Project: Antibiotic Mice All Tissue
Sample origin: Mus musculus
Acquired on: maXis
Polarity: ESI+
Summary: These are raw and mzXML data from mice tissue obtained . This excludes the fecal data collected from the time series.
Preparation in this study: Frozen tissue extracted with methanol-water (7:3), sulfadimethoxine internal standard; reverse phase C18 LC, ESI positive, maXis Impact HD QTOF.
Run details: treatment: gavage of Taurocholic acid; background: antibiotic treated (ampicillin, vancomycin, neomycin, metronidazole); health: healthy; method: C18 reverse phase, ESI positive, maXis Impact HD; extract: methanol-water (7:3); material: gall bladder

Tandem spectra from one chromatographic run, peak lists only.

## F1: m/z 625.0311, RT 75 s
351.9616 / 0.02
393.9669 / 0.04
413.9793 / 0.04
415.9692 / 0.04
455.9825 / 0.04
475.9983 / 0.05
477.9925 / 0.08
494.0003 / 0.02
540.0057 / 0.15
541.0099 / 0.04
558.0185 / 0.03
622.0297 / 1.00
623.0314 / 0.24

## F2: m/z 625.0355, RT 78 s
309.9575 / 0.02
331.9508 / 0.02
393.9672 / 0.05
413.9757 / 0.04
455.9856 / 0.02
475.9921 / 0.04
477.9840 / 0.07
540.0042 / 0.14
541.0038 / 0.03
558.0155 / 0.06
622.0304 / 1.00
623.0302 / 0.25

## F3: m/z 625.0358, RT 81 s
289.9399 / 0.02
331.9495 / 0.03
393.9761 / 0.04
413.9779 / 0.04
455.9845 / 0.04
475.9950 / 0.03
477.9917 / 0.07
540.0090 / 0.11
541.0052 / 0.04
558.0190 / 0.05
622.0284 / 1.00
623.0324 / 0.24

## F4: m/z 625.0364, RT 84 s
393.9648 / 0.02
455.9912 / 0.03
475.9914 / 0.04
477.9907 / 0.07
540.0063 / 0.13
541.0140 / 0.03
558.0179 / 0.05
622.0298 / 1.00
623.0328 / 0.25

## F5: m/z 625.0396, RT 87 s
331.9567 / 0.03
393.9721 / 0.04
413.9761 / 0.03
415.9695 / 0.04
455.9902 / 0.05
457.9841 / 0.02
475.9958 / 0.06
477.9906 / 0.05
540.0062 / 0.14
541.0118 / 0.03
558.0156 / 0.06
559.0145 / 0.02
622.0294 / 1.00
623.0344 / 0.26

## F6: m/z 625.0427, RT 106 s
393.9766 / 0.03
413.9750 / 0.03
415.9755 / 0.02
475.9947 / 0.03
477.9894 / 0.06
540.0035 / 0.15
541.0001 / 0.03
558.0130 / 0.05
559.0134 / 0.02
622.0298 / 1.00
623.0341 / 0.27

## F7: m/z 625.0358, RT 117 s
269.9406 / 0.03
331.9526 / 0.02
393.9735 / 0.05
395.9602 / 0.02
413.9757 / 0.03
455.9870 / 0.04
457.9865 / 0.03
476.0039 / 0.03
477.9946 / 0.05
478.9780 / 0.03
540.0089 / 0.15
558.0132 / 0.04
622.0305 / 1.00
623.0346 / 0.30

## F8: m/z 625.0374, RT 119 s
125.9936 / 0.02
331.9594 / 0.03
351.9589 / 0.02
393.9718 / 0.03
413.9776 / 0.02
455.9926 / 0.04
475.9968 / 0.03
477.9914 / 0.08
540.0058 / 0.18
541.0094 / 0.02
558.0135 / 0.06
622.0273 / 1.00
623.0300 / 0.20

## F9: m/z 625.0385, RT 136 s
413.9749 / 0.02
415.9710 / 0.03
455.9911 / 0.03
475.9937 / 0.05
477.9888 / 0.05
478.9856 / 0.02
540.0071 / 0.15
541.0060 / 0.03
558.0091 / 0.05
621.9438 / 0.03
622.0286 / 1.00
623.0319 / 0.24

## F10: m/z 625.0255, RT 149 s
289.9448 / 0.02
331.9586 / 0.02
351.9560 / 0.02
393.9654 / 0.03
415.9754 / 0.03
455.9846 / 0.04
457.9824 / 0.03
475.9957 / 0.03
477.9899 / 0.05
540.0056 / 0.14
558.0150 / 0.05
621.9272 / 0.02
622.0283 / 1.00
623.0333 / 0.29

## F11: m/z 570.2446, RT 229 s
133.0981 / 0.03
147.9965 / 0.10
149.9910 / 0.03
159.1191 / 0.04
179.0462 / 0.03
393.2390 / 0.04
429.2581 / 0.07
430.2667 / 0.03
482.2161 / 0.03
498.2035 / 0.03
518.2518 / 0.04
534.2170 / 0.06
552.2350 / 0.12
570.2416 / 1.00

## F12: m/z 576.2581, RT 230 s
147.1140 / 0.06
148.0018 / 0.11
209.1033 / 0.06
317.2245 / 0.06
335.2355 / 0.07
392.2048 / 0.06
503.2589 / 0.08
505.2072 / 0.09
522.2061 / 0.07
570.2214 / 0.05
570.2833 / 0.08
574.1885 / 0.07
574.2448 / 0.06
576.2590 / 1.00

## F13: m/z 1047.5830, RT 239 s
460.2552 / 0.08
462.2646 / 0.28
463.2747 / 0.08
478.2634 / 0.20
480.2770 / 1.00
481.2798 / 0.36
482.2760 / 0.11
496.2718 / 0.31
498.2849 / 0.18
514.2805 / 0.24
516.2943 / 0.15
530.2724 / 0.09
532.2927 / 0.15
538.2811 / 0.24

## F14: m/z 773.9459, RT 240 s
126.0214 / 0.02
337.2512 / 0.02
355.2622 / 0.02
462.2667 / 0.19
463.2701 / 0.06
480.2774 / 1.00
481.2802 / 0.28
482.2790 / 0.09
498.2885 / 0.21
499.2925 / 0.06
516.2976 / 0.10
517.3018 / 0.03

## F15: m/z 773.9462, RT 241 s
126.0220 / 0.03
355.2640 / 0.02
462.2679 / 0.20
463.2707 / 0.06
480.2780 / 1.00
481.2813 / 0.30
482.2791 / 0.09
498.2886 / 0.22
499.2925 / 0.06
500.2902 / 0.02
516.2997 / 0.08
517.3018 / 0.03

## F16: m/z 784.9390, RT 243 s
355.2653 / 0.06
462.2635 / 0.20
480.2783 / 1.00
481.2792 / 0.30
482.2813 / 0.10
498.2899 / 0.18
499.2920 / 0.07
516.2982 / 0.15
517.2968 / 0.04
520.2704 / 0.06
538.2181 / 0.04
538.2812 / 0.92
539.2822 / 0.22
540.2894 / 0.04

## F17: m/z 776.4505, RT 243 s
126.0224 / 0.04
337.2516 / 0.03
355.2619 / 0.02
462.2666 / 0.22
463.2703 / 0.07
480.2768 / 1.00
481.2804 / 0.29
482.2786 / 0.09
498.2878 / 0.23
499.2910 / 0.07
500.2911 / 0.02
516.2981 / 0.09
517.3012 / 0.03

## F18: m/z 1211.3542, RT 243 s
480.2780 / 0.50
481.2822 / 0.11
498.2921 / 0.08
516.2973 / 0.11
538.2834 / 0.25
1031.5955 / 1.00
1032.5927 / 0.47
1033.5948 / 0.22
1034.5988 / 0.07
1035.5751 / 0.09
1053.5807 / 0.23
1054.5625 / 0.13
1055.5787 / 0.12
1056.5946 / 0.09

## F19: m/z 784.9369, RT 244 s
126.0183 / 0.05
355.2622 / 0.06
462.2694 / 0.14
463.2738 / 0.08
480.2780 / 1.00
481.2830 / 0.25
482.2856 / 0.09
498.2923 / 0.20
499.2918 / 0.05
516.3080 / 0.08
520.2680 / 0.10
538.2812 / 0.79
539.2817 / 0.20
540.2754 / 0.08

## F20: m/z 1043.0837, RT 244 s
462.2585 / 0.10
480.2753 / 1.00
481.2826 / 0.39
482.2795 / 0.14
498.2887 / 0.41
516.2998 / 0.35
517.3085 / 0.09
538.2787 / 0.75
539.2830 / 0.19
540.2896 / 0.06
1031.5968 / 0.70
1032.5933 / 0.33
1033.5953 / 0.22
1034.5905 / 0.08

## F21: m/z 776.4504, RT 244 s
126.0222 / 0.05
337.2521 / 0.03
355.2620 / 0.03
462.2668 / 0.22
463.2692 / 0.06
480.2773 / 1.00
481.2807 / 0.29
482.2794 / 0.09
498.2888 / 0.22
499.2920 / 0.07
500.2911 / 0.02
516.2980 / 0.08
517.3018 / 0.03

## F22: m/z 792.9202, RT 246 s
126.0202 / 0.09
337.2368 / 0.09
355.2617 / 0.06
462.2660 / 0.49
464.2748 / 0.08
480.2792 / 1.00
481.2757 / 0.31
482.2727 / 0.08
498.2503 / 0.06
498.2920 / 0.18
520.2793 / 0.06
538.2864 / 0.20
539.2899 / 0.09
554.2454 / 0.06

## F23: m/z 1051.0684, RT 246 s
355.2525 / 0.07
462.2617 / 0.08
463.2481 / 0.08
480.2779 / 1.00
481.2747 / 0.24
482.2761 / 0.17
498.2885 / 0.42
516.3094 / 0.10
532.2916 / 0.15
538.2429 / 0.08
538.2924 / 0.20
539.2695 / 0.08
1032.5859 / 0.07
1033.5712 / 0.07

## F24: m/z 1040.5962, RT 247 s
462.2715 / 0.10
480.2767 / 1.00
481.2804 / 0.30
482.2705 / 0.10
498.2881 / 0.38
499.2950 / 0.22
516.3016 / 0.36
517.3061 / 0.10
532.2949 / 0.09
538.2833 / 0.69
539.2834 / 0.19
1031.5913 / 0.62
1032.5892 / 0.34
1033.6003 / 0.30

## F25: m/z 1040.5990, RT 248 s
462.2648 / 0.12
480.2780 / 1.00
481.2776 / 0.20
482.2752 / 0.12
498.2815 / 0.23
499.2903 / 0.14
516.3015 / 0.41
517.3027 / 0.12
532.2958 / 0.17
538.2817 / 0.69
539.2751 / 0.13
1031.5969 / 0.80
1032.5900 / 0.28
1033.5938 / 0.17

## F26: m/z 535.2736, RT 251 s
126.0205 / 0.57
148.0037 / 1.00
208.0628 / 0.15
335.2424 / 0.16
337.2601 / 0.26
355.2642 / 0.23
462.2686 / 0.52
480.2763 / 0.58
481.2834 / 0.25
484.2431 / 0.20
500.2134 / 0.14
502.2597 / 0.46
518.2238 / 0.52
520.2725 / 0.35

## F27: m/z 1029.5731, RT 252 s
126.0216 / 0.03
462.2660 / 0.21
463.2703 / 0.06
480.2766 / 1.00
481.2802 / 0.26
482.2768 / 0.05
496.2706 / 0.09
497.2747 / 0.03
498.2870 / 0.25
499.2910 / 0.06
514.2828 / 0.03
516.2974 / 0.08

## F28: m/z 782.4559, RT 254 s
126.0204 / 0.10
462.2660 / 0.21
478.2690 / 0.07
480.2793 / 1.00
481.2781 / 0.23
496.2721 / 0.14
497.2778 / 0.12
498.2870 / 0.25
499.2871 / 0.10
516.2955 / 0.11
536.2678 / 0.31
537.2658 / 0.10
538.2806 / 0.70
539.2845 / 0.17

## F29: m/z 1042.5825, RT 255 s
462.2650 / 0.21
480.2772 / 1.00
481.2821 / 0.38
496.2754 / 0.49
498.2893 / 0.37
516.2958 / 0.28
532.2840 / 0.25
536.2710 / 0.31
538.2809 / 0.85
539.2789 / 0.34
1029.5767 / 0.36
1031.5842 / 0.98
1032.5983 / 0.63
1033.5936 / 0.29

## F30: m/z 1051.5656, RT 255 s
480.2774 / 0.78
481.2859 / 0.23
496.2712 / 0.51
497.2789 / 0.16
498.2773 / 0.21
514.2798 / 0.22
516.3069 / 0.15
532.2957 / 0.32
533.3074 / 0.20
536.2654 / 0.58
537.2640 / 0.26
538.2834 / 1.00
539.2805 / 0.32
1033.5856 / 0.19

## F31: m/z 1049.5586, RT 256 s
480.2778 / 0.73
481.2856 / 0.22
496.2684 / 0.53
497.2737 / 0.26
514.2788 / 0.26
516.2994 / 0.30
518.2552 / 0.31
532.2944 / 0.65
536.2651 / 0.98
537.2706 / 0.26
538.2781 / 1.00
539.2841 / 0.26
1031.5690 / 0.20
1031.6178 / 0.22

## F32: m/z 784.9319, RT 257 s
126.0210 / 0.13
462.2686 / 0.32
478.2619 / 0.26
480.2792 / 0.97
481.2801 / 0.22
496.2735 / 0.86
497.2595 / 0.12
498.2927 / 0.24
499.2883 / 0.14
520.2714 / 0.12
536.2654 / 1.00
537.2599 / 0.30
538.2807 / 0.67
539.2925 / 0.23

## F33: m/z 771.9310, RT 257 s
126.0224 / 0.10
462.2683 / 0.37
463.2672 / 0.09
478.2629 / 0.16
479.2663 / 0.08
480.2777 / 1.00
481.2813 / 0.31
482.2802 / 0.08
496.2738 / 0.82
497.2752 / 0.24
498.2870 / 0.33
499.2883 / 0.08
514.2861 / 0.15
516.2961 / 0.13

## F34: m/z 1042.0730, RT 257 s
480.2784 / 0.36
481.2826 / 0.14
496.2741 / 1.00
497.2769 / 0.22
498.2829 / 0.16
516.2971 / 0.27
518.2519 / 0.25
520.2684 / 0.33
531.3187 / 0.15
532.2870 / 0.21
536.2686 / 0.64
538.2803 / 0.25
1031.5963 / 0.21
1032.5908 / 0.16

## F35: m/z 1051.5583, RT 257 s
480.2731 / 0.30
481.2852 / 0.12
496.2715 / 0.65
497.2811 / 0.13
498.2844 / 0.16
514.2825 / 0.11
518.2554 / 0.30
532.2991 / 0.15
536.2702 / 1.00
537.2678 / 0.41
538.2808 / 0.64
539.2714 / 0.11
1033.5703 / 0.14
1049.5492 / 0.13

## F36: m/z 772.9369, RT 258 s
126.0219 / 0.08
353.2468 / 0.09
462.2677 / 0.32
463.2729 / 0.10
478.2654 / 0.21
480.2754 / 0.86
481.2811 / 0.28
482.2791 / 0.12
496.2729 / 1.00
497.2758 / 0.24
498.2856 / 0.37
499.2885 / 0.12
514.2803 / 0.11
520.2707 / 0.13

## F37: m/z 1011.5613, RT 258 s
126.0236 / 0.06
460.2586 / 0.04
462.2647 / 0.20
463.2739 / 0.06
478.2597 / 0.21
479.2660 / 0.05
480.2785 / 0.49
481.2836 / 0.16
482.2822 / 0.04
496.2733 / 1.00
497.2735 / 0.29
498.2887 / 0.92
499.2986 / 0.22
500.2930 / 0.06

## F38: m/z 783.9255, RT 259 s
335.2316 / 0.14
462.2736 / 0.40
478.2614 / 0.28
480.2779 / 0.53
481.2779 / 0.20
496.2737 / 1.00
497.2750 / 0.25
498.2809 / 0.24
499.2851 / 0.13
520.2690 / 0.19
536.2686 / 0.65
537.2747 / 0.16
538.2762 / 0.34
539.2844 / 0.23

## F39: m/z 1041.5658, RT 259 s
462.2525 / 0.13
478.2649 / 0.08
480.2861 / 0.17
496.2718 / 1.00
497.2808 / 0.29
498.2829 / 0.24
514.2801 / 0.10
516.3063 / 0.18
518.2482 / 0.17
521.2746 / 0.08
531.3181 / 0.13
532.3066 / 0.09
536.2681 / 0.31
538.2863 / 0.13

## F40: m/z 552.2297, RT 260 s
109.1044 / 0.30
126.0210 / 0.29
148.0038 / 0.63
165.1519 / 0.30
411.2880 / 0.41
482.2433 / 0.31
500.2831 / 0.29
508.2333 / 0.28
518.2217 / 0.29
524.1213 / 0.30
534.2253 / 0.34
536.2357 / 1.00
537.2289 / 0.40
552.2358 / 0.99

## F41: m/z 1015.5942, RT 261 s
337.2523 / 0.08
462.2659 / 1.00
463.2697 / 0.30
464.2773 / 0.20
465.2839 / 0.04
480.2763 / 0.71
481.2797 / 0.23
482.2804 / 0.07
496.2747 / 0.05
498.2878 / 0.60
499.2918 / 0.18
500.2962 / 0.06
516.2977 / 0.29
517.3026 / 0.08

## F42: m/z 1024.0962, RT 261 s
462.2678 / 0.25
463.2671 / 0.09
480.2791 / 0.34
481.2797 / 0.11
496.2704 / 0.13
498.2868 / 0.84
499.2910 / 0.29
500.2941 / 0.09
516.2989 / 1.00
517.3005 / 0.29
1013.5765 / 0.09
1015.5933 / 0.48
1016.5964 / 0.26
1017.5944 / 0.12

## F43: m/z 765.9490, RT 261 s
337.2536 / 0.10
338.2541 / 0.03
462.2669 / 1.00
463.2716 / 0.28
464.2796 / 0.18
465.2833 / 0.05
480.2767 / 0.74
481.2817 / 0.22
482.2816 / 0.08
498.2877 / 0.72
499.2933 / 0.23
500.2928 / 0.06
516.2988 / 0.38
517.3029 / 0.11

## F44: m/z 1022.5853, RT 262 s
462.2670 / 0.26
463.2714 / 0.09
480.2800 / 0.36
481.2811 / 0.09
498.2881 / 0.79
499.2918 / 0.25
500.2940 / 0.10
516.2992 / 1.00
517.3024 / 0.37
518.2995 / 0.15
1013.5792 / 0.08
1015.5947 / 0.49
1016.6031 / 0.34
1017.5970 / 0.12

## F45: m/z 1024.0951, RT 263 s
462.2643 / 0.29
480.2776 / 0.44
481.2811 / 0.16
482.2585 / 0.07
498.2884 / 0.81
499.2926 / 0.25
500.2848 / 0.07
516.2988 / 1.00
517.3054 / 0.29
518.3122 / 0.06
519.2964 / 0.06
1015.5986 / 0.35
1016.6063 / 0.16
1017.6093 / 0.13

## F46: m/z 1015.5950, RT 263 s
337.2525 / 0.05
338.2536 / 0.02
462.2691 / 1.00
463.2711 / 0.28
464.2764 / 0.12
480.2770 / 0.77
481.2794 / 0.16
482.2791 / 0.06
498.2867 / 0.70
499.2896 / 0.19
500.2867 / 0.08
516.2991 / 0.33
517.3039 / 0.08
518.2999 / 0.05

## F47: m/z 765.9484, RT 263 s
337.2542 / 0.10
462.2658 / 1.00
463.2716 / 0.28
464.2780 / 0.21
465.2862 / 0.07
480.2770 / 0.69
481.2798 / 0.23
482.2796 / 0.10
498.2903 / 0.72
499.2879 / 0.22
500.2898 / 0.08
516.2972 / 0.42
517.2991 / 0.14
518.3011 / 0.05

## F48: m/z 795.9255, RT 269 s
337.2485 / 0.17
338.2575 / 0.12
462.2691 / 1.00
463.2715 / 0.50
464.2675 / 0.18
480.2782 / 0.72
481.2821 / 0.31
498.2849 / 0.51
499.2877 / 0.17
516.2986 / 0.37
517.3098 / 0.14
538.2838 / 0.67
539.2779 / 0.21
560.2651 / 0.19

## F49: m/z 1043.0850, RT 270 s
462.2651 / 0.12
463.2719 / 0.08
480.2766 / 0.30
481.2788 / 0.08
498.2884 / 0.37
516.2974 / 0.44
517.2986 / 0.19
533.3292 / 0.09
538.2816 / 0.22
539.2804 / 0.08
1031.5912 / 1.00
1032.5978 / 0.54
1033.5857 / 0.27
1034.6027 / 0.11

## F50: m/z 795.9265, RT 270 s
462.2661 / 1.00
463.2671 / 0.44
464.2754 / 0.11
480.2792 / 0.79
481.2866 / 0.22
482.2830 / 0.11
498.2916 / 0.78
499.2913 / 0.19
500.3026 / 0.09
516.2999 / 0.21
517.3065 / 0.12
538.2787 / 0.83
539.2744 / 0.09
560.2652 / 0.12

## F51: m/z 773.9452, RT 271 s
337.2522 / 0.09
338.2561 / 0.02
462.2675 / 1.00
463.2710 / 0.29
464.2675 / 0.09
480.2786 / 0.75
481.2808 / 0.21
482.2797 / 0.06
498.2896 / 0.70
499.2922 / 0.21
500.2914 / 0.07
516.2997 / 0.37
517.3049 / 0.11
518.3036 / 0.03

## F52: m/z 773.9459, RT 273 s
337.2520 / 0.09
338.2545 / 0.02
462.2678 / 1.00
463.2712 / 0.30
464.2697 / 0.08
480.2787 / 0.71
481.2823 / 0.20
482.2792 / 0.06
498.2901 / 0.66
499.2924 / 0.19
500.2911 / 0.05
516.3004 / 0.33
517.3040 / 0.10
518.3026 / 0.02

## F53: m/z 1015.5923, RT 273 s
337.2514 / 0.09
462.1925 / 0.07
462.2640 / 1.00
463.2692 / 0.30
464.2757 / 0.13
465.2826 / 0.06
480.2800 / 0.67
481.2834 / 0.18
482.2781 / 0.05
498.2892 / 0.63
499.3009 / 0.11
500.2964 / 0.12
516.2999 / 0.16
517.3127 / 0.06

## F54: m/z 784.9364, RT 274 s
337.2518 / 0.07
462.2668 / 0.59
463.2700 / 0.22
464.2706 / 0.05
480.2772 / 0.42
481.2809 / 0.11
498.2870 / 0.36
499.2882 / 0.12
516.3001 / 0.17
517.2981 / 0.04
520.2683 / 0.09
538.2805 / 1.00
539.2831 / 0.24
540.2810 / 0.10

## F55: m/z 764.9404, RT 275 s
462.2681 / 1.00
463.2745 / 0.20
464.2747 / 0.11
465.2599 / 0.04
480.2785 / 0.81
481.2840 / 0.22
482.2860 / 0.06
498.2873 / 0.76
499.2910 / 0.22
500.2863 / 0.04
516.2039 / 0.04
516.2984 / 0.37
517.3077 / 0.10
538.2914 / 0.08

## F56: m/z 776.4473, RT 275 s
337.2508 / 0.11
338.2550 / 0.02
462.2658 / 1.00
463.2686 / 0.32
464.2678 / 0.08
480.2765 / 0.68
481.2798 / 0.24
482.2766 / 0.08
498.2871 / 0.66
499.2910 / 0.18
500.2906 / 0.07
516.2963 / 0.32
517.3021 / 0.11
518.3005 / 0.04

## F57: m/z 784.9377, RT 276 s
337.2512 / 0.07
462.2682 / 0.71
463.2708 / 0.26
464.2610 / 0.06
480.2763 / 0.50
481.2830 / 0.17
498.2884 / 0.45
499.2874 / 0.09
516.2974 / 0.19
517.3021 / 0.06
520.2712 / 0.12
538.2815 / 1.00
539.2833 / 0.28
540.2823 / 0.11

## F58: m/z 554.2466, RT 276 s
126.0248 / 0.02
148.0016 / 0.02
159.1140 / 0.03
199.1407 / 0.02
337.2772 / 0.02
377.2914 / 0.02
395.2576 / 0.02
500.2068 / 0.02
518.2346 / 0.04
519.2404 / 0.03
536.2316 / 0.11
537.2501 / 0.05
538.2805 / 0.02
554.2468 / 1.00

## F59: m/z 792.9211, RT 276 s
337.2503 / 0.08
462.2666 / 1.00
463.2722 / 0.28
464.2727 / 0.08
480.2759 / 0.76
481.2799 / 0.21
498.2912 / 0.53
516.2913 / 0.31
517.2997 / 0.15
518.3072 / 0.09
533.3249 / 0.15
538.2805 / 0.88
539.2874 / 0.24
540.2820 / 0.08

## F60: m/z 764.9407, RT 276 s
126.0233 / 0.05
337.2449 / 0.07
462.2642 / 0.95
463.2660 / 0.45
464.2793 / 0.17
465.2927 / 0.06
480.2755 / 1.00
481.2788 / 0.22
498.2883 / 0.94
499.2876 / 0.47
500.2707 / 0.09
516.2480 / 0.08
516.2971 / 0.43
517.2924 / 0.11

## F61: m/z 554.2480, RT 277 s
148.0016 / 0.10
337.2482 / 0.02
395.2469 / 0.02
484.2533 / 0.02
500.2058 / 0.04
501.2206 / 0.03
516.1678 / 0.02
518.2249 / 0.05
520.2628 / 0.02
536.2348 / 0.25
537.2573 / 0.05
538.2168 / 0.02
538.2756 / 0.02
554.2457 / 1.00

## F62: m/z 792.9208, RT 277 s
462.2664 / 1.00
463.2651 / 0.26
480.2759 / 0.95
481.2844 / 0.20
482.2799 / 0.10
498.2887 / 0.79
499.2854 / 0.15
500.2861 / 0.16
516.3018 / 0.33
520.2593 / 0.11
533.3226 / 0.10
538.2754 / 0.66
539.2770 / 0.18
560.2559 / 0.11

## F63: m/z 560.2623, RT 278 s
120.0845 / 0.05
127.0291 / 0.06
159.1136 / 0.04
191.1176 / 0.04
220.1118 / 0.06
242.1204 / 0.04
337.2520 / 0.07
356.2515 / 0.04
436.3393 / 0.04
464.2808 / 0.05
524.2375 / 0.06
555.2458 / 0.06
558.2504 / 0.12
560.2639 / 1.00

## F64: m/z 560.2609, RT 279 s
126.0201 / 0.65
145.0982 / 0.30
173.1326 / 0.30
201.1629 / 0.32
253.1982 / 0.35
295.2389 / 0.43
319.2357 / 0.35
337.2578 / 0.69
338.2539 / 0.64
504.2079 / 0.64
507.2250 / 0.36
524.2385 / 0.56
554.2355 / 0.40
558.2412 / 1.00

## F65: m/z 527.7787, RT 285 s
110.0655 / 0.05
126.0210 / 0.14
222.0800 / 0.07
227.1789 / 0.06
241.1622 / 0.05
288.1224 / 0.07
315.2286 / 0.05
337.2478 / 0.06
351.2716 / 0.24
366.1753 / 0.05
462.2685 / 0.08
476.2791 / 1.00
477.2851 / 0.16
502.2577 / 0.05

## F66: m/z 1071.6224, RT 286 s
462.2676 / 0.17
463.2658 / 0.07
480.2776 / 0.15
498.2927 / 0.15
499.2885 / 0.10
502.3033 / 0.17
503.3077 / 0.06
520.3082 / 1.00
521.3133 / 0.50
522.3140 / 0.18
538.3238 / 0.09
556.3300 / 0.25
557.3380 / 0.09
578.3160 / 0.11

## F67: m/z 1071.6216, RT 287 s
462.2702 / 0.23
480.2856 / 0.10
498.2932 / 0.16
502.2951 / 0.22
504.3053 / 0.12
520.3080 / 1.00
521.3127 / 0.41
522.3225 / 0.58
538.2732 / 0.09
538.3306 / 0.16
556.3306 / 0.33
557.3342 / 0.22
578.3204 / 0.08
579.3377 / 0.09

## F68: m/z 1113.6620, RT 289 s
462.2607 / 0.07
502.2988 / 0.09
504.3162 / 0.11
520.3091 / 1.00
521.3125 / 0.30
522.3287 / 0.63
523.3329 / 0.18
538.2822 / 0.07
538.3186 / 0.17
540.3355 / 0.08
556.3293 / 0.28
557.3444 / 0.12
558.3512 / 0.09
578.3209 / 0.11

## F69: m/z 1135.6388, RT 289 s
520.3157 / 0.11
521.3163 / 0.07
522.3275 / 0.15
556.3312 / 0.15
557.3262 / 0.06
558.3538 / 0.09
578.3133 / 1.00
579.3224 / 0.26
580.3204 / 0.26
581.3246 / 0.16
581.3541 / 0.12
602.3458 / 0.08
605.3281 / 0.07
622.0342 / 0.10

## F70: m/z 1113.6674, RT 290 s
502.3052 / 0.11
503.3024 / 0.12
504.3229 / 0.14
520.3116 / 1.00
521.3088 / 0.41
522.3257 / 0.63
523.3214 / 0.22
538.3209 / 0.18
556.3298 / 0.21
558.3403 / 0.10
578.3201 / 0.25
579.3245 / 0.11
580.3306 / 0.23
600.2936 / 0.22

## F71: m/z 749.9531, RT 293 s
464.2816 / 1.00
465.2852 / 0.27
466.2811 / 0.07
467.2798 / 0.02
482.2925 / 0.30
483.2974 / 0.09
500.3030 / 0.05

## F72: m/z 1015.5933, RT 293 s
462.2673 / 0.25
463.2679 / 0.11
464.2836 / 1.00
465.2878 / 0.35
480.2758 / 0.30
481.2812 / 0.08
482.2938 / 0.42
483.2928 / 0.10
498.2905 / 0.29
500.3023 / 0.17
516.3010 / 0.15
520.2767 / 0.09
522.2867 / 0.29
523.2838 / 0.09

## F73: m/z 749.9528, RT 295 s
462.2625 / 0.02
464.2811 / 1.00
465.2844 / 0.33
466.2831 / 0.10
467.2842 / 0.02
482.2930 / 0.32
483.2957 / 0.11
484.2965 / 0.02
500.3011 / 0.09

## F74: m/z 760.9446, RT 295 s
462.2719 / 0.06
464.2307 / 0.06
464.2814 / 1.00
465.2843 / 0.33
466.2888 / 0.10
480.2709 / 0.08
481.2762 / 0.06
482.2933 / 0.32
483.2974 / 0.10
486.2597 / 0.07
500.3059 / 0.06
504.2788 / 0.09
522.2855 / 0.54
523.2837 / 0.19

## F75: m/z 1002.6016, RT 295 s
464.2817 / 1.00
465.2846 / 0.31
466.2845 / 0.10
467.2812 / 0.02
482.2925 / 0.34
483.2972 / 0.10
484.2944 / 0.04
500.3045 / 0.08
501.3042 / 0.02
999.5988 / 0.02

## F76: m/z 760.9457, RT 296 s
462.2695 / 0.05
464.2824 / 1.00
465.2867 / 0.29
466.2845 / 0.11
480.2765 / 0.10
481.2775 / 0.05
482.2942 / 0.35
483.2901 / 0.14
486.2744 / 0.08
498.2862 / 0.09
500.3085 / 0.08
504.2675 / 0.14
522.2847 / 0.64
523.2875 / 0.19

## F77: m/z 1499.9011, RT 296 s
464.2784 / 0.27
466.2971 / 0.11
482.2953 / 0.38
483.2896 / 0.14
500.2989 / 0.39
501.3040 / 0.14
981.6102 / 0.06
982.6199 / 0.07
999.6078 / 1.00
1000.6068 / 0.62
1001.6008 / 0.20
1002.6115 / 0.11
1003.6160 / 0.07
1499.9132 / 0.08

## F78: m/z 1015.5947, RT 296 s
462.2700 / 0.18
464.2820 / 1.00
465.2841 / 0.34
466.2891 / 0.10
480.2785 / 0.21
482.2894 / 0.37
483.2915 / 0.13
498.2883 / 0.14
500.2997 / 0.10
504.2715 / 0.09
516.2971 / 0.14
520.2706 / 0.09
522.2833 / 0.29
523.2922 / 0.09

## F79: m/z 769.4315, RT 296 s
462.2610 / 0.09
464.2834 / 1.00
465.2856 / 0.37
466.2845 / 0.07
482.2891 / 0.34
484.2879 / 0.04
498.2939 / 0.04
504.2667 / 0.09
520.2726 / 0.10
522.2845 / 0.59
523.2859 / 0.07
524.2814 / 0.08
538.2775 / 0.12
539.2988 / 0.05

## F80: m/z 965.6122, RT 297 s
337.2523 / 0.12
338.2594 / 0.10
412.2856 / 0.97
413.2817 / 0.27
430.2924 / 1.00
431.2980 / 0.26
448.3061 / 0.45
449.3062 / 0.14
450.3068 / 0.07
464.2849 / 0.46
465.2907 / 0.15
466.3177 / 0.79
467.3225 / 0.12
482.3020 / 0.08

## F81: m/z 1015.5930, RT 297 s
462.2705 / 0.20
463.2714 / 0.08
464.2837 / 1.00
465.2849 / 0.23
466.2901 / 0.16
480.2801 / 0.34
482.2956 / 0.35
483.3018 / 0.12
498.2856 / 0.35
499.2926 / 0.11
500.3023 / 0.17
516.2978 / 0.15
522.2871 / 0.37
523.2868 / 0.09

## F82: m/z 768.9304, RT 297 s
464.2821 / 1.00
465.2832 / 0.33
466.2791 / 0.11
466.3169 / 0.06
481.2869 / 0.08
482.2926 / 0.33
485.2982 / 0.06
500.3074 / 0.08
504.2731 / 0.23
520.2622 / 0.06
522.2840 / 0.48
523.2944 / 0.12
524.2762 / 0.06
544.2714 / 0.13

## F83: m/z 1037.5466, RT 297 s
464.2795 / 0.78
465.2869 / 0.27
482.2879 / 0.25
483.2998 / 0.21
498.3035 / 0.09
522.2858 / 1.00
523.2902 / 0.21
538.2865 / 0.23
539.2781 / 0.12
544.2620 / 0.15
965.5103 / 0.16
966.5156 / 0.17
967.4946 / 0.12
1001.5499 / 0.14

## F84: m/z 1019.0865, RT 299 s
464.2880 / 0.37
465.2918 / 0.24
482.2919 / 0.54
483.2945 / 0.19
498.2887 / 0.13
500.3013 / 0.33
501.3044 / 0.15
516.2994 / 0.14
517.3337 / 0.16
520.2745 / 0.11
522.2836 / 1.00
523.2910 / 0.21
999.5973 / 0.25
1015.5977 / 0.11

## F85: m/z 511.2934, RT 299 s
126.0204 / 0.16
148.0046 / 0.40
163.1500 / 0.12
208.0654 / 0.20
339.2697 / 0.13
357.2014 / 0.11
464.2889 / 1.00
465.2650 / 0.11
465.2912 / 0.18
466.2739 / 0.11
486.2676 / 0.46
487.2793 / 0.15
504.2785 / 0.45
505.2824 / 0.17

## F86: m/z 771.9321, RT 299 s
464.2771 / 0.95
465.2849 / 0.29
466.2803 / 0.09
480.2890 / 0.07
482.2901 / 0.34
486.2804 / 0.08
500.2986 / 0.16
504.2737 / 0.21
520.2662 / 0.08
522.2031 / 0.07
522.2854 / 1.00
523.2950 / 0.19
524.2794 / 0.10
540.2866 / 0.07

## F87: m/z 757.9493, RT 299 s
462.2751 / 0.11
463.2775 / 0.07
464.2833 / 1.00
465.2848 / 0.28
480.2784 / 0.18
482.2950 / 0.32
498.2954 / 0.10
500.3055 / 0.06
504.2809 / 0.07
505.2773 / 0.07
522.2822 / 0.61
523.3021 / 0.08
583.2571 / 0.27
584.2595 / 0.15

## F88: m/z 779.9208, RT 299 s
161.1321 / 0.06
299.1396 / 0.38
303.1420 / 0.10
462.2675 / 0.08
464.2841 / 1.00
465.2875 / 0.30
479.1688 / 0.09
482.2818 / 0.12
483.2929 / 0.10
504.2714 / 0.15
522.2927 / 0.53
523.2974 / 0.07
538.2733 / 0.09
544.2695 / 0.10

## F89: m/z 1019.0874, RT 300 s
464.2768 / 0.62
465.2832 / 0.32
480.2767 / 0.14
482.2889 / 0.60
483.3026 / 0.15
498.2917 / 0.16
500.3014 / 0.33
516.2869 / 0.23
517.3218 / 0.16
520.2637 / 0.29
522.2853 / 1.00
523.2866 / 0.19
1000.5968 / 0.22
1015.5811 / 0.14

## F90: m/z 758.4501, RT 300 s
462.2644 / 0.24
463.2611 / 0.10
464.2809 / 1.00
465.2830 / 0.29
480.2797 / 0.11
481.2721 / 0.11
482.2059 / 0.09
482.2845 / 0.26
483.2948 / 0.10
498.2943 / 0.13
522.2876 / 0.50
523.2878 / 0.13
583.2536 / 0.40
584.2638 / 0.10

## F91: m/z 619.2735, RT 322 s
269.9351 / 0.12
289.9466 / 0.19
311.9383 / 0.12
331.9444 / 0.12
351.9655 / 0.13
393.9641 / 0.19
413.9784 / 0.16
415.9761 / 0.13
455.9881 / 0.30
475.9935 / 0.30
477.9917 / 0.39
540.0082 / 1.00
541.0094 / 0.11
558.0143 / 0.40
